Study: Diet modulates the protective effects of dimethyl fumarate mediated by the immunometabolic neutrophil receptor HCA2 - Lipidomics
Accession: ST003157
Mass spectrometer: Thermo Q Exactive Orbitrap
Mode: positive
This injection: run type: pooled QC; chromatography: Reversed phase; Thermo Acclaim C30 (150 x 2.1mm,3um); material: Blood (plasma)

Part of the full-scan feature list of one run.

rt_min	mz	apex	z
5.79	651.402	1.3e5	-
5.79	878.334	1.3e5	-
5.79	986.647	1.2e5	-
5.79	888.333	1.2e5	2
5.79	740.445	1.2e5	-
5.83	1128.735	2.2e5	1
5.83	893.089	1.3e5	2
5.83	971.972	1.2e5	3
5.85	360.323	2.5e6	1
5.85	606.450	1.5e6	1
5.85	673.529	1.3e6	1
5.85	697.658	1.1e6	1
5.85	321.315	6.1e5	1
5.85	695.510	3.5e5	1
5.85	1344.765	3.1e5	1
5.85	844.308	2.8e5	2
5.85	833.301	2.5e5	1
5.85	628.432	2.2e5	1
5.85	866.321	2.1e5	2
5.85	844.057	1.9e5	2
5.85	1366.748	1.6e5	1
5.85	855.816	1.5e5	2
5.85	877.327	1.5e5	2
5.85	778.017	1.5e5	-
5.85	915.353	1.4e5	-
5.85	957.296	1.3e5	3
5.85	855.063	1.2e5	-
5.88	833.552	2.5e5	2
5.88	822.044	1.7e5	-
5.88	928.280	1.6e5	-
5.88	767.513	1.5e5	-
5.88	856.069	1.3e5	2
5.88	772.550	1.2e5	-
5.93	822.295	2.5e5	-
5.93	800.282	2.5e5	-
5.93	855.314	1.7e5	1
5.93	1061.700	1.2e5	-
5.93	888.587	1.2e5	-
5.95	580.434	3.1e6	1
5.95	676.492	6.7e5	1
5.95	602.416	5.4e5	1
5.95	822.542	1.9e5	1
5.95	855.567	1.8e5	1
5.95	833.804	1.5e5	-
5.95	866.573	1.3e5	-
6.02	726.509	5.4e5	1
6.02	811.288	2.5e5	2
6.02	789.526	2.1e5	2
6.02	778.518	1.9e5	-
6.02	800.031	1.6e5	2
6.02	822.797	1.5e5	2
6.02	833.050	1.5e5	-
6.02	811.037	1.5e5	1
6.02	789.777	1.5e5	1
6.02	823.049	1.5e5	-
6.02	1046.021	1.5e5	3
6.02	800.784	1.4e5	2
6.02	756.507	1.3e5	-
6.02	756.255	1.3e5	-
6.02	1060.696	1.3e5	3
6.02	812.548	1.3e5	-
6.05	789.024	1.3e5	-
6.10	789.275	2.0e5	1
6.10	778.268	1.7e5	2
6.10	745.249	1.1e5	-
6.10	1047.362	1.1e5	3
6.12	1016.670	2.3e5	3
6.12	811.539	2.1e5	-
6.12	1031.346	1.8e5	3
6.12	665.497	1.3e5	-
6.14	780.555	2.7e5	1
6.14	767.262	1.7e5	2
6.14	820.551	1.1e5	1
6.16	987.989	3.7e5	-
6.16	1001.994	2.7e5	3
6.16	988.324	2.3e5	-
6.16	649.529	2.1e5	1
6.18	724.491	3.0e5	1
6.20	702.508	2.1e6	1
6.23	958.304	4.4e5	3
6.23	987.319	3.3e5	3
6.23	972.644	3.1e5	3
6.23	1004.008	1.7e5	-
6.25	661.529	4.4e5	1
6.25	774.566	2.5e5	1
6.25	988.660	2.1e5	3
6.25	1003.672	2.1e5	1
6.25	683.512	1.7e5	1
6.27	974.658	1.5e5	-
6.27	606.478	1.3e5	1
6.34	957.969	2.5e5	-
6.34	943.294	2.5e5	3
6.34	989.333	1.7e5	-
6.34	959.983	1.3e5	1
6.37	928.618	2.8e5	3
6.37	973.985	2.0e5	3
6.37	913.943	2.0e5	3
6.39	850.255	1.5e5	1
6.39	914.947	1.3e5	-
6.42	959.647	1.9e5	1
6.42	686.184	1.4e5	1
6.42	1138.759	1.1e5	1
6.46	691.540	3.2e5	1
6.46	752.525	2.1e5	1
6.46	929.623	1.7e5	3
6.46	944.972	1.6e5	1
6.46	915.284	1.2e5	-
6.46	900.272	1.2e5	-
6.51	914.612	2.4e5	-
6.51	899.268	1.5e5	3
6.51	884.592	1.4e5	3
6.53	576.467	3.3e5	1
6.53	620.431	2.4e5	1
6.53	899.937	1.8e5	1
6.53	598.449	1.4e5	1
6.53	722.535	1.3e5	-
6.60	479.372	8.5e5	1
6.60	592.472	2.0e5	1
6.62	828.556	5.1e5	1
6.62	712.535	1.2e5	1
6.64	594.451	5.9e5	1
6.64	447.345	2.6e5	1
6.64	739.538	1.5e5	1
6.64	616.433	1.2e5	1
6.67	717.556	5.8e5	1
6.69	620.493	1.3e5	1
6.73	1261.766	1.3e5	1
6.76	566.456	3.2e5	1
6.76	469.330	2.5e5	1
6.78	878.572	7.0e5	1
6.78	729.527	2.5e5	1
6.80	832.514	1.8e5	1
6.85	599.429	2.1e5	1
6.85	821.563	1.3e5	-
6.87	802.595	1.5e5	-
6.87	806.887	1.5e5	3
6.92	697.525	4.6e6	1
6.92	765.513	6.1e5	1
6.92	728.523	5.1e5	-
6.92	868.509	2.5e5	1
6.92	833.499	2.4e5	1
6.92	901.488	2.0e5	1
6.92	638.452	1.8e5	-
6.92	969.475	1.6e5	-
6.92	512.467	1.6e5	1
6.92	755.488	1.3e5	1
6.92	657.533	1.1e5	1
6.92	979.674	1.1e5	2
6.94	778.538	5.8e6	1
6.94	800.520	9.4e5	1
6.94	772.549	6.1e5	1
6.94	791.876	1.7e5	3
6.94	794.530	1.4e5	1
6.94	1037.464	1.2e5	1
6.94	710.517	1.2e5	1
6.96	822.563	2.0e5	-
6.96	1535.878	1.1e5	-
6.99	783.594	4.3e5	1
6.99	480.277	1.7e5	-
7.01	810.528	4.4e5	1
7.01	788.547	4.1e5	1
7.01	748.548	2.9e5	-
7.01	777.201	2.0e5	1
7.01	878.516	1.5e5	-
7.01	946.503	1.3e5	1
7.03	1210.812	5.9e5	1
7.03	1215.767	4.3e5	1
7.03	1231.741	2.6e5	1
7.03	777.870	2.1e5	-
7.03	630.446	2.1e5	1
7.03	521.380	1.8e5	-
7.03	823.567	1.2e5	-
7.07	1372.794	4.1e6	1
7.07	1394.776	2.5e6	1
7.07	1389.821	1.5e6	1
7.07	1416.757	7.6e5	1
7.07	608.464	7.5e5	1
7.07	719.873	4.3e5	2
7.07	1484.746	3.5e5	1
7.07	836.463	1.8e5	1
7.07	1354.781	1.5e5	1
7.07	1474.718	1.4e5	1
7.07	1501.734	1.2e5	1
7.07	904.451	1.1e5	-
7.09	700.488	3.8e6	1
7.09	876.550	2.4e6	1
7.09	705.553	1.1e6	1
7.09	768.475	6.3e5	1
7.09	599.502	2.2e5	1
7.09	962.510	1.2e5	1
7.12	944.537	4.4e5	1
7.12	727.536	3.5e5	-
7.12	820.545	1.7e5	-
7.12	748.519	1.6e5	3
7.12	785.465	1.3e5	1
7.12	935.645	1.2e5	2
7.15	826.534	2.7e6	1
7.15	791.528	1.1e6	1
7.15	798.563	7.0e5	1
7.15	894.522	6.2e5	1
